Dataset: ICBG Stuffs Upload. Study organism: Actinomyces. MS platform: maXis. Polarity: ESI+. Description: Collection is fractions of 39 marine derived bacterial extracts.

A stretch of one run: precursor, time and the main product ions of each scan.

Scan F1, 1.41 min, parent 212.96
53.36,21
76.73,29
89.46,37
97.70,24
97.96,26
97.99,23
99.96,30
106.96,100
107.96,28
115.97,26
116.46,25
116.93,22
120.94,24
122.76,20
124.97,51
133.98,43
134.18,23
134.48,24
134.49,28
134.94,74
134.98,23
142.98,84
154.96,27
155.96,20
156.53,21
156.97,22
157.00,22
159.94,29
164.06,23
164.92,23
169.91,20
191.93,25
194.90,21
194.95,24
196.91,20
206.94,27

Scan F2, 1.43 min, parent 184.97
69.89,17
77.63,21
84.41,20
88.96,21
97.96,39
98.98,23
99.96,27
106.96,23
113.96,17
115.97,78
116.97,18
118.95,26
120.94,19
120.95,21
121.01,13
124.97,27
125.12,20
125.48,25
130.21,21
133.98,100
134.02,11
134.06,19
134.95,17
135.49,26
136.95,28
138.96,20
140.97,15
142.99,22
143.01,26
144.98,25
148.94,15
152.95,12
154.90,22
154.95,23
156.96,17
174.98,21

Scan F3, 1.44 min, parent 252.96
68.97,19
78.82,12
87.01,15
112.93,15
117.92,13
120.53,13
128.09,12
132.90,16
135.56,12
143.00,16
147.41,14
151.05,15
168.93,16
172.00,13
174.97,15
176.90,18
180.93,23
190.13,13
193.57,13
198.93,66
198.95,13
199.91,21
200.92,12
203.94,13
208.93,12
215.43,16
216.93,53
217.95,20
219.95,13
232.93,30
234.95,100
235.08,14
235.95,20
248.96,16
252.96,12
253.14,14

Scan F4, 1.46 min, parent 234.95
49.48,25
73.65,23
77.32,24
99.74,24
120.96,39
127.29,26
128.40,26
132.90,28
132.97,25
134.91,23
134.94,50
145.50,30
148.02,22
149.91,25
150.93,23
152.92,27
156.92,30
160.91,27
168.93,41
174.99,26
176.97,23
178.96,23
180.91,41
182.91,29
184.97,26
198.92,43
199.93,25
200.92,25
202.87,25
204.91,25
206.86,25
208.91,27
208.93,27
216.94,36
218.93,30
234.95,100

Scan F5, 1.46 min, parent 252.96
61.76,21
75.44,20
78.57,28
90.42,18
120.95,19
127.20,20
133.48,23
136.94,20
141.90,18
155.86,20
158.92,20
167.54,25
169.01,24
171.82,26
174.96,20
175.99,18
180.92,31
183.90,19
191.95,33
198.93,77
198.97,23
200.93,18
207.89,19
208.92,32
216.25,23
216.94,100
218.93,40
223.45,24
234.71,22
234.95,87
235.05,27
235.95,30
236.95,24
239.93,20
248.94,25
252.96,55

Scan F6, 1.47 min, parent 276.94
84.25,37
87.71,42
100.54,36
104.09,30
113.86,27
116.93,52
116.95,40
151.64,34
160.97,46
162.95,45
170.96,50
176.14,20
176.89,40
180.95,50
184.01,50
184.63,21
187.32,19
194.91,47
195.93,38
196.91,37
198.93,48
199.11,21
199.93,33
200.92,27
200.94,52
216.41,52
216.94,77
218.93,25
231.93,34
234.95,100
235.96,32
236.95,45
237.25,26
239.92,40
253.92,35
255.88,25

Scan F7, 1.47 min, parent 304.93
115.15,34
198.89,29
201.05,41
208.44,34
211.06,23
212.15,17
215.90,42
227.89,34
237.88,100
238.13,5
238.87,22
239.41,30
240.87,19
242.92,26
245.90,27
252.43,31
258.26,36
263.91,35
264.62,11
264.90,34
265.27,5
267.58,11
269.93,42
289.15,9
293.42,42

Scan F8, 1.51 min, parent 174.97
46.50,20
57.77,18
87.90,21
90.95,17
99.44,15
106.51,6
106.96,22
111.40,17
115.97,17
116.92,18
116.94,20
120.95,17
122.51,23
122.95,17
129.35,21
133.99,23
134.94,44
134.98,27
135.95,24
138.95,100
138.99,21
139.95,12
140.96,17
143.53,20
144.48,20
146.42,20
152.96,20
152.97,17
153.95,20
154.46,18
155.96,32
156.96,82
158.97,36
161.06,14
163.96,17
174.97,45

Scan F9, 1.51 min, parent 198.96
47.50,19
54.44,25
74.57,29
99.56,22
106.99,20
116.07,18
116.93,28
116.97,28
117.08,19
120.94,17
120.95,18
122.94,27
126.05,21
128.03,29
130.59,27
131.97,40
134.94,21
138.96,32
140.96,41
150.96,19
152.95,45
155.97,25
156.82,23
156.96,49
157.96,19
158.97,42
160.97,23
172.96,23
174.97,100
175.97,50
176.02,25
176.98,37
179.98,27
180.95,23
183.97,33
192.98,16

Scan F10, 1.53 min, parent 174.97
51.03,12
52.88,17
53.70,11
58.17,13
88.95,17
90.45,13
97.96,34
98.97,20
106.96,14
107.79,11
110.81,17
116.58,11
116.93,14
120.95,23
124.97,18
125.47,21
127.94,14
128.44,19
133.98,35
134.48,19
134.94,22
136.98,12
138.95,100
138.98,21
139.96,15
143.47,22
146.95,15
156.96,46
156.98,13
156.99,19
157.99,21
158.97,18
160.11,15
166.97,15
170.12,12
174.97,28

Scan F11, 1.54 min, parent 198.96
50.93,14
60.95,13
77.54,18
106.99,23
113.97,17
117.93,21
120.95,37
121.94,24
122.95,36
122.96,14
129.97,26
130.97,23
134.94,17
138.95,45
139.95,24
140.95,14
144.97,29
146.84,17
147.05,21
148.95,24
149.02,16
152.95,18
156.96,51
157.93,28
158.97,67
162.95,22
163.96,16
168.96,17
174.97,100
175.03,25
175.96,17
176.98,35
177.44,24
192.98,20
194.91,14
194.98,25

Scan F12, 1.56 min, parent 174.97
54.08,17
58.63,7
58.76,22
64.76,7
71.40,13
79.61,8
95.59,19
97.97,18
116.90,19
116.93,16
119.99,19
120.93,12
120.95,20
122.95,19
133.98,44
134.92,19
134.95,54
134.98,15
135.67,19
138.95,72
139.01,22
139.96,11
140.96,23
147.46,16
148.75,16
152.95,28
153.02,13
154.95,21
155.46,15
156.96,82
158.92,13
158.97,13
164.31,10
166.96,19
172.96,28
174.97,100

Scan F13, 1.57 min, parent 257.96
106.96,25
112.93,44
115.90,14
119.07,32
121.95,30
131.00,48
133.98,44
169.02,30
170.97,35
179.05,62
179.92,48
180.94,43
181.92,42
181.98,42
182.98,14
184.02,34
185.92,42
189.96,31
196.98,37
198.93,45
200.92,32
204.93,44
212.91,54
214.92,27
214.94,53
216.94,47
218.93,34
221.93,100
222.54,19
226.79,12
233.08,45
234.94,38
234.96,52
235.94,27
236.95,45
252.95,44

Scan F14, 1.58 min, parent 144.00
82.50,3
88.95,43
97.96,24
106.96,21
107.47,14
108.11,26
110.98,11
115.97,69
116.01,7
116.93,24
120.93,18
124.97,34
128.40,26
133.98,100
134.95,18
135.66,15
138.95,28
139.13,33

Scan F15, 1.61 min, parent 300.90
62.21,33
157.90,50
190.93,30
194.90,100
195.41,36
209.87,49
212.91,26
213.94,50
216.95,42
234.89,40
244.92,45
251.93,51
262.42,44
262.89,46
264.91,40
282.90,30

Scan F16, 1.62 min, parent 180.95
62.32,31
68.38,47
70.18,41
97.97,38
99.95,36
100.94,42
108.95,34
108.96,42
116.93,41
116.95,47
120.96,37
124.63,50
128.93,37
134.94,100
138.72,31
140.96,38
141.98,41
143.00,48
152.96,49
156.96,31
169.90,41
174.06,21
174.96,41

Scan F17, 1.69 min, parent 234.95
60.99,24
61.89,25
97.99,51
98.95,34
104.96,23
106.97,32
120.05,26
129.92,24
130.93,29
133.03,31
138.96,29
139.12,24
156.96,28
157.71,23
157.97,22
165.42,32
168.97,26
171.87,22
177.90,29
178.00,27
182.92,25
186.95,27
187.91,34
191.95,27
193.95,27
194.91,55
196.96,29
198.93,82
200.93,25
208.29,23
210.92,24
212.80,35
212.92,33
216.94,30
232.96,25
234.95,100

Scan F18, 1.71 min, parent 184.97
46.28,28
55.50,26
63.90,28
88.96,25
89.45,24
97.96,62
97.99,26
98.96,32
106.96,52
108.96,27
115.97,34
116.49,35
116.93,29
116.96,27
120.09,27
120.95,23
120.98,27
124.97,100
127.72,28
133.98,59
134.02,25
134.48,65
136.95,34
138.95,29
138.97,71
142.98,59
143.99,36
152.96,30
153.97,28
156.97,25
157.96,28
163.96,41
174.97,25
174.99,25
176.90,23
176.98,31

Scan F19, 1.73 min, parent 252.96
45.18,15
70.22,13
99.69,15
121.12,13
131.58,17
132.90,15
138.97,15
140.23,15
148.95,13
152.95,16
156.19,13
159.59,15
161.94,14
163.90,13
167.12,14
168.92,13
174.98,15
177.37,16
180.91,23
184.20,13
192.70,14
198.93,44
200.63,18
200.88,14
201.44,21
208.42,19
208.93,25
216.94,59
216.98,17
217.93,14
218.94,57
234.95,100
235.95,20
236.94,23
243.92,20
252.94,35

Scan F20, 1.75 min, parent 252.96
46.12,19
51.16,18
72.47,18
84.13,17
110.03,15
111.87,22
120.91,19
120.96,16
130.08,17
141.97,17
156.98,17
169.92,18
174.06,15
175.41,18
180.92,46
181.92,16
182.91,19
183.33,17
183.91,16
186.94,17
194.45,21
198.93,95
202.79,19
204.94,18
207.89,21
208.93,16
216.50,17
216.94,66
217.94,21
218.94,22
222.92,19
230.94,23
231.93,17
234.95,100
234.99,17
252.95,43

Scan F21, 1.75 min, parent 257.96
102.97,67
116.94,35
124.97,51
127.94,72
133.98,80
135.12,50
142.98,53
144.41,49
152.95,54
154.96,65
156.97,33
161.55,37
163.96,46
166.92,42
170.96,49
198.91,42
199.42,34
200.93,47
208.93,61
216.93,100
217.00,53
220.96,54
227.35,53
228.91,42
232.96,38
234.93,36
234.96,40
235.94,34
236.96,48
237.95,33
238.15,59
240.89,64
248.82,52
248.94,35
252.96,45
254.97,49

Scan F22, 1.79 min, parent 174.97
47.29,27
47.95,30
50.25,24
51.52,25
56.26,28
59.41,21
65.16,21
82.04,21
88.96,32
104.15,25
106.96,23
106.99,27
116.87,21
116.93,19
116.95,20
116.98,29
118.97,26
122.96,24
124.98,24
126.97,29
132.01,24
132.28,26
133.98,23
138.38,26
138.95,100
140.96,23
143.95,31
146.38,18
156.96,92
157.97,36
158.96,30
163.96,19
164.46,29
168.96,26
174.97,79
175.02,25

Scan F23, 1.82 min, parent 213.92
54.61,18
76.82,19
106.96,22
116.93,36
118.76,13
120.93,16
124.98,48
125.06,25
125.09,31
125.97,25
126.00,17
133.98,100
134.48,24
135.98,30
137.84,13
138.96,20
140.96,15
142.98,69
143.99,32
145.95,20
151.02,15
152.95,20
153.02,18
153.14,13
155.93,20
168.92,17
170.98,15
172.94,16
172.98,18
173.47,25
176.93,17
180.94,19
183.46,27
184.97,18
186.93,18
194.93,15

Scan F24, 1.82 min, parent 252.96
47.89,15
58.87,16
91.56,16
103.37,11
115.43,14
121.89,15
133.44,11
140.98,12
147.91,14
154.95,15
157.09,12
159.17,12
160.93,18
165.90,13
168.92,20
178.92,15
180.92,12
182.94,13
183.93,14
195.41,12
195.82,13
198.93,100
199.93,19
206.87,14
208.92,21
208.96,13
209.08,14
210.95,13
213.92,13
215.38,12
216.94,56
234.14,13
234.95,55
235.94,15
235.96,14
236.94,22

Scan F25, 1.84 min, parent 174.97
53.44,15
53.48,22
65.08,22
65.51,17
93.20,25
94.60,17
104.04,19
105.07,17
106.99,19
108.83,28
111.04,23
111.06,19
116.93,22
116.97,19
118.32,27
120.95,18
122.95,16
124.98,21
125.47,24
130.77,16
133.98,24
134.94,20
135.96,27
138.46,17
138.93,20
138.95,63
139.95,23
140.95,18
146.96,24
150.95,16
154.98,18
156.96,100
157.96,19
158.96,17
162.97,23
174.97,65

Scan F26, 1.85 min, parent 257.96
128.94,38
134.30,19
138.93,37
148.03,46
150.91,24
155.92,56
166.96,65
167.91,39
172.02,39
174.99,51
178.92,36
180.99,32
184.90,34
184.93,43
188.83,38
188.97,61
190.94,55
194.90,37
195.90,37
198.92,41
198.95,44
199.92,40
200.00,51
200.92,39
200.94,45
206.92,34
212.92,36
216.40,60
216.93,100
218.94,52
230.93,36
234.94,73
235.96,85
252.95,78
254.95,48
256.24,44

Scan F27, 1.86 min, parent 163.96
53.02,34
76.20,31
88.96,67
89.02,9
96.97,6
106.96,38
107.97,29
115.97,51
116.93,31
116.97,12
117.55,8
119.24,28
125.98,29
128.44,29
130.24,26
132.49,36
133.98,100
134.23,10
134.94,27
134.99,45
135.95,21
142.99,41
145.04,5
152.96,26
152.97,23
154.96,36
156.96,34

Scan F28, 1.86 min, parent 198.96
51.96,21
55.90,13
64.67,21
65.16,16
75.47,24
104.70,24
106.99,21
107.75,13
111.69,15
116.00,25
116.93,23
120.96,20
121.75,15
122.95,18
125.84,17
130.71,25
133.99,23
138.95,84
140.96,71
141.97,22
152.95,25
156.96,100
158.97,39
167.94,23
170.96,16
172.47,20
174.97,78
175.98,41
176.90,15
176.98,28
193.00,22
194.91,12
194.95,22
194.99,25
195.35,13
197.07,15

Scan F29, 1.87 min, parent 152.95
62.50,21
63.56,29
97.99,56
116.93,100
134.94,38
152.95,56

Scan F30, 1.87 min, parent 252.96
75.98,16
87.22,15
93.49,13
104.85,18
104.97,18
114.29,13
114.98,14
120.95,13
155.95,15
160.90,17
167.92,17
176.16,17
176.91,15
180.89,14
180.93,18
182.66,18
182.91,17
184.98,15
193.84,14
196.91,15
198.93,96
200.92,21
208.93,33
209.20,18
213.94,17
216.43,17
216.94,23
216.98,17
218.95,14
221.92,17
234.64,17
234.95,100
235.95,15
238.91,15
242.92,15
252.96,22

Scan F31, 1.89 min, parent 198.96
53.16,13
53.62,12
54.51,17
75.38,13
76.19,16
77.22,13
82.63,17
90.31,16
96.37,16
106.60,13
113.62,22
116.93,16
120.94,16
120.95,22
122.95,17
132.23,12
134.94,35
135.57,17
138.95,65
138.97,35
140.96,14
140.97,17
150.96,15
156.96,100
157.96,19
158.97,26
160.92,16
170.97,15
171.07,12
174.97,22
175.98,18
176.98,16
186.92,17
192.98,14
193.99,11
194.97,12

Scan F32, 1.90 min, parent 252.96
61.96,23
64.76,19
89.15,18
104.50,16
110.62,24
136.95,18
140.91,20
153.03,25
163.90,21
168.92,16
177.20,18
180.55,15
180.92,18
181.92,19
182.96,20
183.95,22
184.86,20
185.90,19
192.49,15
194.91,15
198.93,100
199.93,32
200.92,25
201.00,15
204.94,15
206.09,15
208.94,18
211.56,23
216.94,60
234.95,85
235.95,29
236.96,16
236.98,16
237.95,16
252.95,51
252.99,15

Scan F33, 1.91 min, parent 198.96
46.64,20
47.13,23
47.50,18
51.73,23
56.30,16
63.03,25
67.58,26
73.49,19
74.75,18
78.65,18
91.84,25
104.22,19
110.39,21
119.01,29
119.44,18
120.95,23
122.95,34
123.94,22
132.87,26
134.05,24
134.94,58
138.95,89
139.95,20
140.96,35
150.96,20
152.95,20
156.96,100
158.97,42
173.00,17
174.97,90
175.97,33
176.98,71
178.98,25
184.95,23
190.91,22
194.92,17

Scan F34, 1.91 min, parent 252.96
49.13,18
58.36,14
61.30,20
86.70,17
89.71,13
94.76,12
108.91,14
132.91,15
133.95,18
140.93,20
149.90,13
158.97,13
165.90,12
165.92,16
168.92,12
170.96,14
178.95,12
180.92,21
182.91,15
183.93,16
197.05,18
198.32,16
198.93,44
204.41,13
208.93,20
216.94,50
217.93,15
231.93,16
234.95,100
235.94,14
236.94,12
237.71,13
239.42,16
248.94,16
250.97,12
252.95,24

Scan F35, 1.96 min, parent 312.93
54.55,15
138.96,28
157.14,13
195.05,18
196.93,10
200.91,19
216.95,22
230.94,18
236.90,23
240.92,23
243.10,19
243.92,19
244.44,18
245.96,17
246.90,21
254.25,11
256.22,19
258.74,18
258.89,58
260.89,24
260.92,9
264.61,21
265.92,17
268.90,23
270.43,19
276.91,69
277.90,24
278.90,21
279.90,16
281.42,30
284.85,17
291.90,16
294.42,23
294.92,100
296.94,21
312.96,27

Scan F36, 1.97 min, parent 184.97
83.79,14
97.96,44
98.96,20
106.96,77
108.94,46
113.97,27
115.40,36
115.97,34
117.96,33
120.56,12
120.95,15
122.97,31
124.97,48
125.47,36
125.90,30
125.97,19
129.69,29
133.98,71
134.17,16
134.49,27
135.13,5
136.95,39
138.97,26
140.96,27
142.98,100
143.97,35
144.24,19
150.90,8
152.96,39
154.96,28
156.97,31
172.97,30
173.97,30
174.97,22
174.99,31
178.84,22

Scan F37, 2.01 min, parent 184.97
51.87,26
97.96,51
97.97,29
102.95,23
104.96,25
106.97,59
113.96,35
115.97,44
116.47,32
116.93,29
116.96,27
118.96,21
120.94,21
122.95,26
124.97,93
125.48,24
127.94,33
133.98,100
134.04,37
134.48,25
134.94,21
134.97,28
136.98,26
138.97,51
139.89,33
140.00,30
140.98,22
142.98,55
143.49,26
143.98,31
145.95,27
152.95,22
156.97,31
163.95,28
172.97,25
176.98,20

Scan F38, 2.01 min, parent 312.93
46.66,21
61.50,29
62.36,24
93.09,24
146.92,21
152.97,18
188.12,30
193.01,21
222.94,27
227.88,20
230.93,20
238.43,20
238.88,24
240.88,14
242.92,16
243.43,23
252.91,23
258.90,49
259.90,23
260.91,22
261.65,16
268.93,16
269.91,27
273.90,20
276.90,55
277.90,22
278.81,24
279.04,17
286.91,27
291.47,21
292.93,21
294.92,100
295.91,32
296.89,16
299.91,26
312.92,30

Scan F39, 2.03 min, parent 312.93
95.05,19
105.44,15
118.96,23
126.22,20
180.92,12
196.63,7
199.98,24
202.97,13
210.87,18
216.95,12
222.89,15
227.92,13
230.93,21
241.88,9
242.91,14
251.91,13
258.90,62
259.89,15
260.88,19
260.94,17
262.39,3
262.41,17
265.88,24
272.37,20
276.91,100
277.89,21
278.91,18
286.91,15
288.88,16
292.94,17
294.92,59
295.92,18
296.91,19
298.27,8
312.92,10

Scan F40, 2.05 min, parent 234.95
49.62,28
65.52,28
68.58,20
76.74,23
77.29,23
86.24,21
89.33,19
96.93,24
132.90,23
138.96,23
140.40,28
145.69,23
150.91,20
160.92,26
168.92,24
170.97,29
176.92,26
176.96,25
178.93,21
181.92,35
182.92,36
183.92,25
184.97,20
186.93,22
193.94,25
196.92,27
196.95,23
198.93,47
200.93,28
208.92,25
214.94,32
216.94,57
217.94,23
218.92,26
219.94,24
234.95,100
